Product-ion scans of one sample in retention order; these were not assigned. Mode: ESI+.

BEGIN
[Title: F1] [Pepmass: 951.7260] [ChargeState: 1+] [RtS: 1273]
#mass/charge  abundance
81.0705  526
85.1016  641
86.0970  1000
89.0925  465
95.0863  618
146.9817  612
END

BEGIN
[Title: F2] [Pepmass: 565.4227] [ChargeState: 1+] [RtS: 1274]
#mass/charge  abundance
89.9943  724
96.0556  665
171.0355  738
223.8851  880
257.9993  1000
547.0240  793
END

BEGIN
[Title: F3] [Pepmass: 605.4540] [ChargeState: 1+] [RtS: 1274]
#mass/charge  abundance
57.0707  882
69.0706  869
71.0863  457
81.0706  573
85.1017  412
95.0862  1000
238.9155  371
293.0223  432
491.0181  424
601.5915  423
END

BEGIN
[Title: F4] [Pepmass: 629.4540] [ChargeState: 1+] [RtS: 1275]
#mass/charge  abundance
52.1793  58
52.3900  59
60.2067  55
71.2725  175
71.2769  1000
97.7078  238
152.0342  54
200.7399  61
235.0750  63
269.5187  58
END

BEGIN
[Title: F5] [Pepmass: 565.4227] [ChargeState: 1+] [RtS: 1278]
#mass/charge  abundance
57.0708  81
64.8266  61
68.9569  66
69.3165  59
71.3382  151
71.3425  1000
78.8118  55
97.7022  80
97.7081  210
108.2978  60
154.0016  64
156.6706  74
END

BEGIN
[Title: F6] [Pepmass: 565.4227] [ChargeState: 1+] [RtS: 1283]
#mass/charge  abundance
62.9289  197
83.0864  265
203.8985  248
223.2659  233
228.8213  219
282.2794  1000
310.3100  823
371.2646  225
END

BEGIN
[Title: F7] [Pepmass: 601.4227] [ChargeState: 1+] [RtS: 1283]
#mass/charge  abundance
67.0548  538
69.0706  409
81.0705  523
89.0603  593
95.0859  434
233.1145  1000
295.2236  280
306.0515  331
328.1561  399
553.7698  343
585.1497  379
END

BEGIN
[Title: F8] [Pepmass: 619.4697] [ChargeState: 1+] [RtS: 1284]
#mass/charge  abundance
57.0709  675
67.0547  364
71.0864  502
85.1017  704
95.0860  1000
101.9603  347
109.1016  347
169.1589  569
251.1213  348
315.2239  406
320.8760  345
357.3477  334
411.3441  555
497.8012  339
END

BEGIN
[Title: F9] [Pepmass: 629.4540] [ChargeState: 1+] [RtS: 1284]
#mass/charge  abundance
114.8552  870
188.7729  829
193.9688  856
293.1849  983
459.2468  1000
END

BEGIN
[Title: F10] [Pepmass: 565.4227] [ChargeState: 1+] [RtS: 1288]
#mass/charge  abundance
281.2949  146
282.2789  1000
299.3041  39
309.3262  154
310.3102  938
327.3378  40
END

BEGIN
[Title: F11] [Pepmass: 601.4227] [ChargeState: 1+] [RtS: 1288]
#mass/charge  abundance
57.0707  346
69.0708  309
89.0607  340
188.8818  326
233.1145  1000
256.1959  304
273.2011  302
435.7047  282
END

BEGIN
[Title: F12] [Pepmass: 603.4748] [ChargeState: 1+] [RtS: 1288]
#mass/charge  abundance
57.0708  554
63.0151  431
69.0707  980
81.0706  1000
83.0864  561
97.1016  603
105.9075  501
119.9667  538
194.9010  593
327.0746  531
440.7930  538
599.8342  508
END

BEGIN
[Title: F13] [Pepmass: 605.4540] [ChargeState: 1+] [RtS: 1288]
#mass/charge  abundance
57.0709  1000
69.0706  796
71.0863  566
81.0704  518
83.0861  738
85.1018  519
95.0860  854
97.1017  626
121.1016  397
196.0745  450
200.1022  364
200.8620  385
346.3312  496
358.1572  396
END

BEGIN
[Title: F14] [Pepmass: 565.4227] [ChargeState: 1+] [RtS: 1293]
#mass/charge  abundance
57.0708  40
281.2948  135
282.2789  1000
299.3053  38
309.3269  164
310.3102  953
327.3369  32
END

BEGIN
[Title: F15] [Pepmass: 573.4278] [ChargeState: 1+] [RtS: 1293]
#mass/charge  abundance
71.0868  686
92.9408  548
95.0862  1000
135.8187  671
224.8755  569
234.1158  617
254.1550  579
284.9743  640
325.9132  629
END

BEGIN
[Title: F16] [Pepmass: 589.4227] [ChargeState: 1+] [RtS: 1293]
#mass/charge  abundance
69.0708  369
83.0864  246
95.0858  376
166.9017  205
221.1151  1000
269.2913  240
306.9767  229
END

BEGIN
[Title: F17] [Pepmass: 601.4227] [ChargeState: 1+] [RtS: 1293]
#mass/charge  abundance
71.3046  1000
71.6823  51
81.0704  94
95.0860  71
96.8521  59
97.7058  230
218.3533  51
232.6334  53
235.9588  64
END

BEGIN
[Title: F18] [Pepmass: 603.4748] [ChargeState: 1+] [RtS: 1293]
#mass/charge  abundance
55.0549  512
69.0706  1000
95.0858  766
121.1020  534
122.9484  590
232.8785  680
348.8765  639
497.7957  525
END

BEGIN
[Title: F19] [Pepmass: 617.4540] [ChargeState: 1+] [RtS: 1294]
#mass/charge  abundance
86.0970  1000
86.9092  308
109.1017  269
209.9193  274
218.2006  282
247.7207  263
252.0061  297
372.7612  287
END

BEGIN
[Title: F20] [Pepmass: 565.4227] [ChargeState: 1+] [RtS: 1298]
#mass/charge  abundance
57.0708  84
60.9111  51
61.0769  47
109.1011  64
197.0109  51
281.2943  138
282.2787  980
298.8551  50
309.3259  189
310.3098  1000
396.9440  50
470.3557  47
END

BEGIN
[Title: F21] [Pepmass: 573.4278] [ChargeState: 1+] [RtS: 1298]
#mass/charge  abundance
71.0860  1000
75.8951  655
76.0548  755
118.0128  951
244.0835  794
260.2059  813
317.7914  862
326.4027  711
346.3206  801
517.6906  951
END

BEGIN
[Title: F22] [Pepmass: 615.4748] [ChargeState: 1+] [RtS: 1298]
#mass/charge  abundance
57.0707  99
61.0306  86
84.9120  560
103.1211  93
104.1142  98
290.2923  94
335.1524  1000
353.1631  423
380.2286  103
451.2900  98
END

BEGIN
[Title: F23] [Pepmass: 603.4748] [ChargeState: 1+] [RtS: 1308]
#mass/charge  abundance
69.0709  1000
81.0708  770
83.0863  743
95.0860  879
97.1016  579
132.0880  507
309.7763  462
END

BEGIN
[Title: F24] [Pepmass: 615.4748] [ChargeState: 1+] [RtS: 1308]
#mass/charge  abundance
81.9611  414
84.9117  996
89.0603  669
190.7758  370
278.9441  360
335.1518  1000
336.2366  413
353.1634  396
496.0902  479
END

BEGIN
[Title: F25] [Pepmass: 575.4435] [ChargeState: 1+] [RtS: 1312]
#mass/charge  abundance
50.0751  440
65.0074  510
81.0707  833
95.0859  1000
119.0855  617
132.9619  490
150.1311  531
159.8809  532
END

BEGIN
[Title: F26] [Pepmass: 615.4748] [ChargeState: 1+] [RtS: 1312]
#mass/charge  abundance
79.9386  428
84.9119  1000
89.0602  951
95.0860  742
215.0349  500
244.2774  579
335.1523  969
335.9740  455
388.4728  519
END

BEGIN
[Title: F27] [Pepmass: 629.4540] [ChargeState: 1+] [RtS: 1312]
#mass/charge  abundance
86.9311  706
135.8473  714
198.7771  637
199.9207  742
304.2328  836
353.7436  797
467.4443  942
489.6518  1000
END

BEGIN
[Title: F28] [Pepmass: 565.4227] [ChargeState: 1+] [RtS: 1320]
#mass/charge  abundance
57.0708  436
62.8846  206
68.0850  229
95.0859  306
103.9489  214
108.0399  198
169.8515  225
225.8061  212
282.2784  1000
310.3102  819
485.2653  242
END

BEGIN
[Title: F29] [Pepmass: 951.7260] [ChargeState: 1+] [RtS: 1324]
#mass/charge  abundance
71.0861  879
75.0855  796
95.0860  969
152.0074  885
249.9608  952
410.6957  943
723.6255  999
914.6745  1000
END

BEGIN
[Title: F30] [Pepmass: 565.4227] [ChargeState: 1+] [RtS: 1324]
#mass/charge  abundance
57.0709  421
67.0550  349
71.0864  460
81.0706  424
83.0863  371
282.2788  1000
306.1390  352
310.3108  811
END

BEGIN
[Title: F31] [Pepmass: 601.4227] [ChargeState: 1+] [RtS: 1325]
#mass/charge  abundance
53.6146  55
56.5976  60
60.2055  54
64.5571  54
69.0706  78
71.3048  1000
81.0707  60
89.0605  112
97.7069  269
123.3356  68
138.8043  65
144.4205  68
232.3441  55
255.4904  66
END

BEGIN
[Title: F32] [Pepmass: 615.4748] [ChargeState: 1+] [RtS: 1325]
#mass/charge  abundance
57.0709  1000
67.0551  470
71.0863  837
89.0603  900
95.0858  681
116.9649  473
133.0860  547
144.8390  456
247.1309  660
335.1531  494
519.1982  594
END

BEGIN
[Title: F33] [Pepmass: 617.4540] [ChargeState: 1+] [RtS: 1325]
#mass/charge  abundance
86.0970  974
95.0859  1000
252.2142  762
313.2736  738
430.4904  684
534.7160  742
END

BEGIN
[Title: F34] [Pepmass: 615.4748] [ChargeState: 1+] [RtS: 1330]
#mass/charge  abundance
69.8266  45
71.2887  1000
71.9455  54
75.7299  48
89.0603  143
97.7059  240
331.8056  66
402.5596  59
402.6156  49
END

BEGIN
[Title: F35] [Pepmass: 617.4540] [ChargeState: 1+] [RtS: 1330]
#mass/charge  abundance
86.0972  1000
109.1020  781
118.1380  690
305.0074  694
315.2550  751
401.9342  731
433.3762  711
436.4327  766
END

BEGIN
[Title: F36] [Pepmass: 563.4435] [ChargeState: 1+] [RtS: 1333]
#mass/charge  abundance
57.0707  847
69.0707  614
71.0863  499
81.0702  406
95.0861  660
102.9941  412
105.9400  420
107.0495  1000
209.1170  613
386.8527  449
452.4908  440
492.2382  464
END

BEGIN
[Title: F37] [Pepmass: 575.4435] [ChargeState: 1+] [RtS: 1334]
#mass/charge  abundance
60.9467  869
81.0813  961
152.8203  1000
278.9179  869
347.2423  991
END

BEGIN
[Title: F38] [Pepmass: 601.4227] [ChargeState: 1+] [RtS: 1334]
#mass/charge  abundance
57.0708  374
67.0550  474
89.0602  1000
107.9813  411
231.8301  478
332.0559  428
371.4001  413
END

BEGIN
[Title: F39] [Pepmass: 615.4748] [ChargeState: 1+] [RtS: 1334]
#mass/charge  abundance
59.0617  490
89.0602  1000
151.9334  528
266.8322  470
335.1525  588
344.9785  532
412.4637  629
506.5399  609
END

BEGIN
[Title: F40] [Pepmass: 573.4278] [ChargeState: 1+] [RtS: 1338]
#mass/charge  abundance
51.8979  756
71.0863  1000
92.8976  740
147.0783  847
162.8708  710
285.7911  744
544.1834  833
END

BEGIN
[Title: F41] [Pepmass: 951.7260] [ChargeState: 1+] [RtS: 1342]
#mass/charge  abundance
67.0550  773
69.0707  462
79.0549  450
81.0705  1000
83.0863  620
91.0546  385
94.0978  341
95.0862  722
109.1017  792
121.1012  537
127.1378  348
265.9292  340
438.1984  380
461.5360  420
END

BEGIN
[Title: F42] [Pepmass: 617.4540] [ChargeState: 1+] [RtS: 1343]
#mass/charge  abundance
81.0706  393
86.0968  1000
89.9237  337
97.9065  325
250.0593  366
571.1132  525
END

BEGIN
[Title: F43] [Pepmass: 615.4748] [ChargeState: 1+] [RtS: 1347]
#mass/charge  abundance
71.0503  451
89.0604  1000
93.9136  465
95.0854  440
END

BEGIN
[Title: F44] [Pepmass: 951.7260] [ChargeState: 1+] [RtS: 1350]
#mass/charge  abundance
67.0550  583
69.0708  560
71.0865  394
79.0548  370
81.0705  815
95.0861  1000
97.1017  709
107.0856  412
109.1012  380
189.9487  344
234.1869  344
572.0396  422
587.5068  351
664.6908  367
END

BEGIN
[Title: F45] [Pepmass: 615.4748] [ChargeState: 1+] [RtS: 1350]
#mass/charge  abundance
57.0711  440
80.9352  436
89.0602  1000
104.9934  504
108.9980  456
189.9144  411
204.8368  470
249.7772  475
531.1234  495
END

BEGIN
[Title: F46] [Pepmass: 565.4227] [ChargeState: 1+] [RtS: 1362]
#mass/charge  abundance
57.0707  941
67.0548  357
69.0707  645
71.0863  920
81.0705  373
95.0860  1000
282.2776  814
310.3102  635
358.2969  442
END

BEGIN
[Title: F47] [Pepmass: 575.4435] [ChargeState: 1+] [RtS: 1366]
#mass/charge  abundance
54.0121  514
59.0591  599
95.0860  1000
98.9844  809
151.0145  631
152.8728  847
199.0010  554
END

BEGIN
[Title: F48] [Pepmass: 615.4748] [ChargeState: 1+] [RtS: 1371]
#mass/charge  abundance
71.0863  383
89.0602  1000
95.0864  452
234.1764  395
545.4364  474
END

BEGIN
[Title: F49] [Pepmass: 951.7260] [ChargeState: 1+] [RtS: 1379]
#mass/charge  abundance
67.0550  855
69.0709  440
79.0549  408
81.0706  1000
91.0551  413
93.0703  438
95.0860  745
105.0701  339
109.1014  360
121.1009  421
145.1013  335
161.0797  332
271.3067  347
615.3875  349
END

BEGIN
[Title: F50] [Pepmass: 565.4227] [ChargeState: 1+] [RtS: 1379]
#mass/charge  abundance
57.0708  806
59.9318  434
81.0706  860
83.0861  672
89.0601  463
92.8880  400
95.0860  979
151.1478  458
282.2794  1000
310.3099  851
509.4542  440
END

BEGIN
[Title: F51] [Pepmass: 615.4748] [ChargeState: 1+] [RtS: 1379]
#mass/charge  abundance
89.0603  1000
95.0855  507
189.2386  468
290.0256  573
437.3846  541
606.1506  679
END

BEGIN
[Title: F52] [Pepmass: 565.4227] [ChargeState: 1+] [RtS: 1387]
#mass/charge  abundance
55.0550  518
69.0708  733
81.0706  1000
85.1018  686
95.0859  985
97.1014  564
260.2052  486
310.3098  886
340.4037  556
END

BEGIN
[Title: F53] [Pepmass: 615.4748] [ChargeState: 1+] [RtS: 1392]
#mass/charge  abundance
57.0707  1000
71.0862  956
80.0887  295
81.0705  407
85.1013  452
89.0603  845
95.0861  670
109.1010  310
115.8711  287
143.0019  275
143.1328  318
199.8045  250
215.8731  302
468.4087  281
END

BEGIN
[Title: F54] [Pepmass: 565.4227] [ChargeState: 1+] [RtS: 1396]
#mass/charge  abundance
57.0707  1000
81.0706  730
95.0857  540
97.1014  608
133.0872  469
282.2796  823
310.3104  712
389.1869  468
END

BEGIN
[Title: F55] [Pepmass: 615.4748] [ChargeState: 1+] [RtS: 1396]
#mass/charge  abundance
57.0709  863
85.1018  522
89.0604  1000
109.1012  480
264.2636  486
464.9315  561
END

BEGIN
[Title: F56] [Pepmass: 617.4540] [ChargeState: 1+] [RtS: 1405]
#mass/charge  abundance
86.0969  1000
257.7695  557
273.1085  431
358.7992  541
END

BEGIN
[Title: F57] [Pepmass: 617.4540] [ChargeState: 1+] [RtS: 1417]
#mass/charge  abundance
50.9928  438
56.9890  530
86.0971  1000
95.0861  477
172.1295  462
187.7862  456
END

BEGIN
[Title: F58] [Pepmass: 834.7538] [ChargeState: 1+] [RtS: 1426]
#mass/charge  abundance
69.0705  1000
71.0862  847
81.0705  930
83.0862  943
91.0577  914
93.0704  593
95.0859  998
107.0856  443
109.1011  754
121.1014  535
179.1420  571
184.0735  710
232.1327  457
239.0938  497
END

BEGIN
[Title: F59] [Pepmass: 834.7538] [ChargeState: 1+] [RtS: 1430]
#mass/charge  abundance
67.0549  416
69.0706  338
71.0860  424
81.0704  806
83.0862  560
91.0580  650
95.0860  1000
109.1011  784
135.1161  291
167.0561  399
184.0728  581
225.0417  321
523.2382  320
680.1996  357
END

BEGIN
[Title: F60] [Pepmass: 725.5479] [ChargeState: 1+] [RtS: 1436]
#mass/charge  abundance
60.0565  1000
60.0817  132
83.9756  34
117.8443  33
127.8893  35
182.7869  40
227.7674  68
230.0810  33
326.8475  34
683.3420  32
END

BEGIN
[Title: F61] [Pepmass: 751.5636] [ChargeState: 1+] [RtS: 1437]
#mass/charge  abundance
57.0710  88
86.0970  1000
87.1004  83
182.0768  54
564.9436  65
END

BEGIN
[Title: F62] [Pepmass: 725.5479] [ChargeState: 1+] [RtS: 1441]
#mass/charge  abundance
57.0709  62
60.0565  1000
60.0817  154
76.0905  52
95.9040  51
113.8673  63
148.8188  54
227.7902  87
235.2945  52
718.7686  60
719.3112  64
END

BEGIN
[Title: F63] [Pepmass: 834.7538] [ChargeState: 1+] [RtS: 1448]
#mass/charge  abundance
86.0967  288
91.0579  895
95.0859  434
109.1016  294
167.0555  532
184.0732  1000
204.1913  322
422.3911  274
END

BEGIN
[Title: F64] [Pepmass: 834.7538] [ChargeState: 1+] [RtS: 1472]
#mass/charge  abundance
81.0356  210
91.0580  548
95.0862  227
184.0734  1000
429.9412  224
END

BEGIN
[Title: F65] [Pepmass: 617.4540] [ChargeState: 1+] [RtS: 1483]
#mass/charge  abundance
55.8973  608
64.9348  610
67.9609  578
81.0699  621
86.0969  1000
186.0309  684
247.2035  767
329.9774  608
END

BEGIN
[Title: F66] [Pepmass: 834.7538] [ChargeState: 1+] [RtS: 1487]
#mass/charge  abundance
86.0974  328
91.0584  435
104.1405  295
152.8160  292
184.0737  1000
340.2878  318
443.5145  377
506.0271  337
619.4576  318
759.6721  382
814.5752  454
822.1758  348
830.8936  412
END

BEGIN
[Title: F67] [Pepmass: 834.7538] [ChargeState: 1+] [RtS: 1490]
#mass/charge  abundance
58.0476  264
63.0102  310
71.0863  329
72.9576  326
85.8916  290
91.0581  436
182.9196  312
184.0733  1000
362.9543  328
474.4644  296
491.4182  380
525.0775  329
END

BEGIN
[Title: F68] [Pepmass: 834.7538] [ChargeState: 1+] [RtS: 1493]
#mass/charge  abundance
60.0516  380
91.0579  519
167.0569  320
184.0736  1000
228.0909  314
239.0934  350
390.0789  344
430.7627  355
463.7875  325
506.4533  369
530.4288  334
538.6994  323
721.1946  430
774.6210  402
END

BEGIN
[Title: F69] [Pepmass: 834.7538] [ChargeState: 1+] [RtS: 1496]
#mass/charge  abundance
63.9941  279
91.0579  1000
167.0563  478
179.8031  353
184.0739  646
299.0640  360
569.6746  360
792.3187  356
END

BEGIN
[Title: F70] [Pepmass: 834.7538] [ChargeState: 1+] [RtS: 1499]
#mass/charge  abundance
86.0416  462
91.0580  433
104.1291  395
184.0734  1000
264.7621  418
277.6939  438
310.9902  441
342.6604  403
516.9724  425
763.7196  494
END

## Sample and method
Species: Homo sapiens
MS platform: Q Exactive Plus
Study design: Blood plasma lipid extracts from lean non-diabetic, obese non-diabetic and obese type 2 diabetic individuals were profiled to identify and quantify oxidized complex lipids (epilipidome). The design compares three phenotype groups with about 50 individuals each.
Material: blood plasma
Extract: MTBE/methanol
Dataset: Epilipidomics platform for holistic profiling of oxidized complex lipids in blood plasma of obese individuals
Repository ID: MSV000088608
